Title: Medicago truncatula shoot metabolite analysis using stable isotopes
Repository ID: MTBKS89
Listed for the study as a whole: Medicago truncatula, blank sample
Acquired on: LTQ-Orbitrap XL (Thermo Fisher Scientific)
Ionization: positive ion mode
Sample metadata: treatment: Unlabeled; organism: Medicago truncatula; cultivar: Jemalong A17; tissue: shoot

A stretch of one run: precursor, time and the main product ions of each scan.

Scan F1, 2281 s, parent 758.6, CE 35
LOW ABUNDANCE at m/z 713.3 712.2 711.2.
LESS ABUNDANT at m/z 601.7.
ABUNDANT at m/z 600.6 599.5.

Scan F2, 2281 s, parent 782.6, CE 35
LOW ABUNDANCE at m/z 736.8 708.2 585.9 500.4.
LESS ABUNDANT at m/z 723.5 721.8 599.6 598.6 597.7 520.4 502.5.
ABUNDANT at m/z 722.5.

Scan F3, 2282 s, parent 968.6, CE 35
LESS ABUNDANT at m/z 907.6 883.8 882.9 869.4 867.5 807.7 806.6 789.9 745.6 708.4 707.7 704.3 657.7 630.5 629.5 603.4 449.1.
ABUNDANT at m/z 906.5 868.6 758.6 744.6 599.6.

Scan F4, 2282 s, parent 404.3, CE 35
LOW ABUNDANCE at m/z 358.6 325.1 323.2.
LESS ABUNDANT at m/z 359.2.
ABUNDANT at m/z 341.3.

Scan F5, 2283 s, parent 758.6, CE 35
LOW ABUNDANCE at m/z 712.9 711.2 695.4 602.6 597.6 496.6.
LESS ABUNDANT at m/z 601.5.
ABUNDANT at m/z 600.5 599.5.

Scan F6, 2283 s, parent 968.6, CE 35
LESS ABUNDANT at m/z 926.9 907.7 900.9 883.6 867.4 822.6 805.6 788.7 758.4 745.9 726.4 704.3 630.5 629.5 329.7 303.2.
ABUNDANT at m/z 950.7 906.5 869.5 868.5 744.5 599.7.

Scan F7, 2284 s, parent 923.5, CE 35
LOW ABUNDANCE at m/z 904.9 837.9 761.0 585.1 584.5 583.7 565.9 365.4 309.4.
LESS ABUNDANT at m/z 743.4 742.8 599.4 549.2 441.4 405.4.
ABUNDANT at m/z 725.2 581.3 567.1 423.3.

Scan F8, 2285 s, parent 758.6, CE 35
LOW ABUNDANCE at m/z 739.5 713.2 712.5 711.6 695.2 615.5.
LESS ABUNDANT at m/z 601.6.
ABUNDANT at m/z 600.5 599.5.

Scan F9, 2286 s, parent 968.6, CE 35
LESS ABUNDANT at m/z 924.5 900.7 883.3 869.3 867.5 823.4 812.3 809.9 806.6 788.4 758.6 744.7 743.4 726.4 643.7 630.5 606.3 599.7 581.4.
ABUNDANT at m/z 906.7 906.0 868.6.

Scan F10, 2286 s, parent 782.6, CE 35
LOW ABUNDANCE at m/z 697.9 696.9 684.6.
LESS ABUNDANT at m/z 736.1 721.6 599.5 598.5 520.3 502.4.
ABUNDANT at m/z 723.5 722.4.

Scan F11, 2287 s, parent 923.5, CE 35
LOW ABUNDANCE at m/z 855.5 837.7 780.6 761.2 760.5 549.5 365.5.
LESS ABUNDANT at m/z 743.1 584.9 566.6 441.1 405.5.
ABUNDANT at m/z 725.1 599.4 581.3 567.2 423.4.

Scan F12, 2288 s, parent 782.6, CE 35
LOW ABUNDANCE at m/z 697.0 652.6 565.6 503.7.
LESS ABUNDANT at m/z 723.6 721.4 599.6 598.6 597.9 520.5 502.4.
ABUNDANT at m/z 722.4.

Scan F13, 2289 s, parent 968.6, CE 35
LESS ABUNDANT at m/z 952.7 950.2 909.6 907.4 900.4 894.3 863.2 788.6 778.0 600.4 519.6.
ABUNDANT at m/z 906.6 905.0 895.0 868.8 868.1 806.6 744.1 742.7 726.5 630.6 349.4.

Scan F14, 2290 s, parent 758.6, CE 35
LOW ABUNDANCE at m/z 712.5 711.3 496.4.
LESS ABUNDANT at m/z 713.3 601.5.
ABUNDANT at m/z 600.5 599.5.

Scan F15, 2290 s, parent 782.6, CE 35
LOW ABUNDANCE at m/z 700.3 698.1 697.2 585.6 562.4 529.1 520.3 501.4 467.6 465.3.
LESS ABUNDANT at m/z 736.6 599.5 598.6 502.6.
ABUNDANT at m/z 723.6 722.5 721.8.

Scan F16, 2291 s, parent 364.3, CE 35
LOW ABUNDANCE at m/z 149.1 135.2 121.1.
ABUNDANT at m/z 305.4.

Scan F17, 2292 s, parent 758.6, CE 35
LOW ABUNDANCE at m/z 713.2 712.3 711.5 710.8 502.3.
LESS ABUNDANT at m/z 601.6.
ABUNDANT at m/z 600.5 599.4.

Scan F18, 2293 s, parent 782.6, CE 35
LOW ABUNDANCE at m/z 764.7 763.6 697.1 650.5 599.9 565.7 560.5.
LESS ABUNDANT at m/z 721.6 598.7 520.3 502.7.
ABUNDANT at m/z 723.4 722.5.

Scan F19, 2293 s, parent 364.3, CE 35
LOW ABUNDANCE at m/z 163.3 149.1 135.0 121.2.
ABUNDANT at m/z 305.3.

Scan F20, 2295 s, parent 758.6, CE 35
LOW ABUNDANCE at m/z 712.7 711.4 615.5.
LESS ABUNDANT at m/z 601.6.
ABUNDANT at m/z 600.5 599.5.

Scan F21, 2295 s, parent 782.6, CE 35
LOW ABUNDANCE at m/z 736.7 735.9 697.5 638.7 607.9 584.7 506.5 489.0.
LESS ABUNDANT at m/z 721.5 599.6 598.5 520.4 502.5.
ABUNDANT at m/z 723.5 722.5.

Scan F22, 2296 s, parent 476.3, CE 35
LOW ABUNDANCE at m/z 458.4.
ABUNDANT at m/z 335.3.

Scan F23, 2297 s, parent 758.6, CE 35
LOW ABUNDANCE at m/z 713.3 712.3 711.0 615.5 602.6 502.4.
LESS ABUNDANT at m/z 601.5.
ABUNDANT at m/z 600.6 599.5.

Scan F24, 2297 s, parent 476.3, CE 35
LOW ABUNDANCE at m/z 458.2.
ABUNDANT at m/z 335.3.

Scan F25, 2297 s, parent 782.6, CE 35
LOW ABUNDANCE at m/z 765.0 763.7 736.2 700.8 619.4 606.5 520.5.
LESS ABUNDANT at m/z 721.3 599.6 598.5 502.4.
ABUNDANT at m/z 723.4 722.4.

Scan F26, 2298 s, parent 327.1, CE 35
LOW ABUNDANCE at m/z 327.2 313.2 309.3 282.2 281.1 270.2 254.2.
LESS ABUNDANT at m/z 312.1 311.4 299.2 298.1 283.2 271.1 241.3.
ABUNDANT at m/z 297.1 269.1.

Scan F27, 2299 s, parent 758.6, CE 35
LOW ABUNDANCE at m/z 713.3 711.9 711.2 615.6 502.6.
LESS ABUNDANT at m/z 601.5.
ABUNDANT at m/z 600.5 599.5.

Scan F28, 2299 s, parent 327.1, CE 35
LOW ABUNDANCE at m/z 327.1 313.3 309.2 282.2 281.2 270.2 268.3 254.2 253.2.
LESS ABUNDANT at m/z 311.1 299.2 298.3 283.1 271.2 241.2.
ABUNDANT at m/z 312.1 297.2 269.1.

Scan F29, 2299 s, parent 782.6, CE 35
LOW ABUNDANCE at m/z 764.5 737.4 701.1 618.6 576.6 475.7.
LESS ABUNDANT at m/z 721.4 599.7 598.6 520.5 502.6.
ABUNDANT at m/z 723.5 722.4.

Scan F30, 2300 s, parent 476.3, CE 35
LOW ABUNDANCE at m/z 458.2.
ABUNDANT at m/z 335.3.

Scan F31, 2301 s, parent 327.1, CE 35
LOW ABUNDANCE at m/z 313.3 309.3 281.1 272.2 268.1 254.1.
LESS ABUNDANT at m/z 327.2 312.2 311.2 299.1 298.2 283.2 282.2 271.2 270.1 241.2.
ABUNDANT at m/z 297.2 269.2.

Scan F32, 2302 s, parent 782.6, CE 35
LOW ABUNDANCE at m/z 719.5 701.0 597.7 520.3.
LESS ABUNDANT at m/z 721.3 599.6 598.5 502.4.
ABUNDANT at m/z 723.4 722.4.

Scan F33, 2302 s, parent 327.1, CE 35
LOW ABUNDANCE at m/z 327.1 314.2 310.2 284.1 282.1 254.2 241.2.
LESS ABUNDANT at m/z 313.2 312.2 300.2 299.2 297.2 283.2 272.2 271.3 269.2 242.3.
ABUNDANT at m/z 298.2 270.2.

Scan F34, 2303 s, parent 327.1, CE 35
LOW ABUNDANCE at m/z 313.2 309.3 284.2 282.1 281.2 272.2 268.3 254.2 253.2.
LESS ABUNDANT at m/z 327.2 312.2 311.2 299.2 298.2 283.2 271.2 270.2 241.2.
ABUNDANT at m/z 297.2 269.2.

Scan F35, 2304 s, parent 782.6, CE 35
LOW ABUNDANCE at m/z 735.9 701.2 597.5 585.6 565.4 494.9 480.3 466.4 455.5.
LESS ABUNDANT at m/z 721.7 598.6 520.4 502.5.
ABUNDANT at m/z 723.4 722.4.

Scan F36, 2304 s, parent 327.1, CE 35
LOW ABUNDANCE at m/z 314.2 311.2 310.2 284.2 282.3 268.3 254.2 241.1.
LESS ABUNDANT at m/z 313.2 312.2 300.2 299.2 297.2 283.2 272.2 271.2 269.1 242.2.
ABUNDANT at m/z 298.2 270.2.

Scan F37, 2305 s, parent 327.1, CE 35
LOW ABUNDANCE at m/z 309.2 284.3 281.1 272.2 254.2 253.1.
LESS ABUNDANT at m/z 327.2 313.1 311.1 299.2 298.2 283.2 282.2 271.2 270.1 241.2.
ABUNDANT at m/z 312.1 297.2 269.1.

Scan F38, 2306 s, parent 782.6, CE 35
LOW ABUNDANCE at m/z 585.7 576.7 562.7 520.5 500.7.
LESS ABUNDANT at m/z 764.3 721.7 599.7 598.6 502.5.
ABUNDANT at m/z 723.5 722.5.

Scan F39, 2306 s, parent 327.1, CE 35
LOW ABUNDANCE at m/z 311.2 310.2 281.2 268.4 255.2 254.1.
LESS ABUNDANT at m/z 327.2 313.2 312.2 300.2 299.2 284.2 283.2 282.2 272.1 271.2 242.3 241.2.
ABUNDANT at m/z 298.2 297.2 270.2 269.2.

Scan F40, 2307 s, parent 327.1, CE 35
LOW ABUNDANCE at m/z 313.3 309.2 284.3 282.2 281.2 272.3 268.2 254.2 253.3.
LESS ABUNDANT at m/z 327.2 312.2 311.3 299.1 298.1 283.2 271.2 270.2 241.1.
ABUNDANT at m/z 297.2 269.2.

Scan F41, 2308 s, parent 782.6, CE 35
LOW ABUNDANCE at m/z 735.5 599.4 597.5 584.5 565.7.
LESS ABUNDANT at m/z 721.8 598.5 520.4 502.4.
ABUNDANT at m/z 723.5 722.5.

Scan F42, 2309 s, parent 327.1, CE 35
LOW ABUNDANCE at m/z 311.2 310.3 254.1.
LESS ABUNDANT at m/z 327.2 313.2 312.1 309.3 300.3 299.2 284.2 283.2 282.2 272.2 271.1 269.2 268.5 242.1 241.2 219.1.
ABUNDANT at m/z 298.2 297.2 270.1.

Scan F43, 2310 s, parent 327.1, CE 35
LOW ABUNDANCE at m/z 327.2 309.2 283.2 282.2 281.3 270.2 268.4.
LESS ABUNDANT at m/z 312.2 311.2 299.2 298.2 271.2 241.2.
ABUNDANT at m/z 297.2 269.2.

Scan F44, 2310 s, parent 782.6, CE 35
LOW ABUNDANCE at m/z 764.4 585.8 577.4.
LESS ABUNDANT at m/z 721.4 599.6 598.5 520.4 502.5.
ABUNDANT at m/z 723.4 722.5.

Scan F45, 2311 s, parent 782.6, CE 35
LESS ABUNDANT at m/z 765.2 723.3 720.3 713.9 707.0 699.0 696.7 685.6 671.5 620.2 600.4 577.3 552.2 529.6 521.8 503.4 502.5 393.3 391.3 295.1 255.2.
ABUNDANT at m/z 724.5.

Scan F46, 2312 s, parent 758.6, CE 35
LOW ABUNDANCE at m/z 712.4 711.5 602.6 502.6 496.4.
LESS ABUNDANT at m/z 601.6.
ABUNDANT at m/z 600.5 599.5.

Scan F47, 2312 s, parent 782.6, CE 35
LOW ABUNDANCE at m/z 764.6 737.2 706.4 599.6 597.4 576.7 520.7 502.9.
LESS ABUNDANT at m/z 598.5 502.3.
ABUNDANT at m/z 723.5 722.3.

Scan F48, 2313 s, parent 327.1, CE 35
LOW ABUNDANCE at m/z 327.2 313.2 308.4 270.2 268.2 253.1.
LESS ABUNDANT at m/z 312.1 311.3 309.3 299.3 298.2 283.2 282.2 281.2 271.2 241.3.
ABUNDANT at m/z 297.1 269.2.

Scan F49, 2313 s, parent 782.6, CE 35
LESS ABUNDANT at m/z 720.9 698.0 685.8 681.2 654.1 613.1 551.7 525.4 485.3 475.3 429.4 337.2 282.6.
ABUNDANT at m/z 765.5 737.3 724.6 723.3 698.8 604.8 520.7 503.5 502.7.

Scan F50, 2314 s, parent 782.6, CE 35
LOW ABUNDANCE at m/z 764.6 736.1 719.2 599.3 597.7 577.8 507.7.
LESS ABUNDANT at m/z 723.5 721.8 598.6 520.6 502.3.
ABUNDANT at m/z 722.5.

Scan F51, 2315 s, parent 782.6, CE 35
LESS ABUNDANT at m/z 766.5 719.9 673.8 562.6 373.3 319.2 273.2.
ABUNDANT at m/z 765.8 724.4 698.6 697.8 685.6 683.4 671.6 611.6 600.5 599.5 586.9 566.6 521.4 503.3 502.4.

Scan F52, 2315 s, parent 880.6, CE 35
LOW ABUNDANCE at m/z 287.2.
ABUNDANT at m/z 575.5.

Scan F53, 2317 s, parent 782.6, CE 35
LOW ABUNDANCE at m/z 599.6.
LESS ABUNDANT at m/z 723.5 721.4 598.6 520.5 502.5.
ABUNDANT at m/z 722.5.

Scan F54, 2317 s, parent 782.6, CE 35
LESS ABUNDANT at m/z 753.5 751.4 720.6 715.0 698.6 697.9 697.1 614.3 611.5 608.8 600.2 586.8 583.6 566.8 558.4 549.5 443.6.
ABUNDANT at m/z 765.1 724.6 723.5 521.7 503.5.

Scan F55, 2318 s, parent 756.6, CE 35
ABUNDANT at m/z 599.5.

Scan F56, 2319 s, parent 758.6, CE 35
LOW ABUNDANCE at m/z 712.3 711.4.
LESS ABUNDANT at m/z 601.6.
ABUNDANT at m/z 600.6 599.5.

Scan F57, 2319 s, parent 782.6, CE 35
LOW ABUNDANCE at m/z 736.4 597.6 589.0 565.0 525.3 501.7 471.2 445.4 335.5.
LESS ABUNDANT at m/z 721.6 599.5 598.5 520.3 502.5.
ABUNDANT at m/z 723.6 722.5.

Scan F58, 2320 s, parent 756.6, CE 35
LOW ABUNDANCE at m/z 711.2 615.4.
ABUNDANT at m/z 599.5.

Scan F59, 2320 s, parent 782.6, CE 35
LESS ABUNDANT at m/z 763.2 740.6 737.7 723.7 723.1 671.7 611.5 586.8 571.2 566.6 545.4 526.7 421.4 322.3.
ABUNDANT at m/z 765.3 738.4 724.4 698.8 600.5 521.4 503.5 502.4.

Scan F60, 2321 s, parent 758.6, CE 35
LOW ABUNDANCE at m/z 713.3 712.4 711.3 615.5 502.5.
LESS ABUNDANT at m/z 601.7.
ABUNDANT at m/z 600.5 599.5.
